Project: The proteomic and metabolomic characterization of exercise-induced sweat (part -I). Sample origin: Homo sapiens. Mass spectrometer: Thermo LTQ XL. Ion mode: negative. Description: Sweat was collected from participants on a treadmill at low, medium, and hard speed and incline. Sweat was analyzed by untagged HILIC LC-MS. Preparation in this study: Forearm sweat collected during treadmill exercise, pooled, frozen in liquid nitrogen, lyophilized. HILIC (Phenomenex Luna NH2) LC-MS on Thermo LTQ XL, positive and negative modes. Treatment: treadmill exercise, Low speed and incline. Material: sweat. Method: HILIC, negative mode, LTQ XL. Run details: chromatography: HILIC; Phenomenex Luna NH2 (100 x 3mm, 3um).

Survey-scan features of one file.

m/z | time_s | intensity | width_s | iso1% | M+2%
123.062 | 383 | 4.5e4 | 9 | - | -
121.030 | 384 | 3.8e4 | 32 | - | -
175.073 | 386 | 8.7e4 | 4 | - | -
152.060 | 388 | 2.1e6 | 2 | - | -
146.046 | 388 | 1.9e6 | 2 | 6 | -
128.036 | 388 | 1.7e5 | 3 | - | -
134.050 | 388 | 1.2e5 | 2 | - | -
191.020 | 388 | 7.8e4 | 2 | - | -
151.057 | 388 | 7.3e4 | 2 | - | -
191.067 | 389 | 4.1e4 | 1 | - | -
137.037 | 392 | 2.7e4 | 4 | - | -
154.063 | 393 | 2.0e6 | 5 | 6 | -
309.132 | 393 | 7.1e4 | 4 | - | -
222.051 | 393 | 3.5e4 | 4 | - | -
318.143 | 393 | 4.2e4 | 3 | - | -
166.015 | 393 | 2.9e4 | 6 | - | -
162.072 | 394 | 2.9e4 | 3 | - | -
163.074 | 394 | 5.6e5 | 5 | - | -
108.042 | 395 | 2.8e4 | 1 | - | -
136.051 | 396 | 2.5e4 | 2 | - | -
106.042 | 396 | 3.9e5 | 8 | - | -
132.031 | 397 | 1.9e6 | 3 | 4 | -
135.030 | 397 | 4.4e4 | 3 | - | -
136.039 | 397 | 3.8e4 | 2 | - | -
123.062 | 397 | 4.0e4 | 8 | - | -
137.041 | 397 | 1.5e6 | 3 | - | -
191.020 | 398 | 3.3e4 | 1 | - | -
108.043 | 399 | 2.4e4 | 2 | - | -
161.057 | 400 | 1.1e5 | 3 | - | -
131.047 | 400 | 7.1e4 | 2 | - | -
166.015 | 401 | 3.3e4 | 2 | - | -
247.094 | 403 | 5.4e4 | 1 | - | -
194.928 | 404 | 5.0e5 | 2 | - | -
196.923 | 404 | 5.0e4 | 2 | - | -
123.062 | 406 | 3.4e4 | 4 | - | -
191.020 | 407 | 6.0e4 | 2 | - | -
100.961 | 407 | 2.3e4 | 2 | - | -
166.015 | 407 | 3.3e4 | 4 | - | -
129.056 | 408 | 4.8e4 | 46 | - | -
261.121 | 410 | 3.3e4 | 2 | - | -
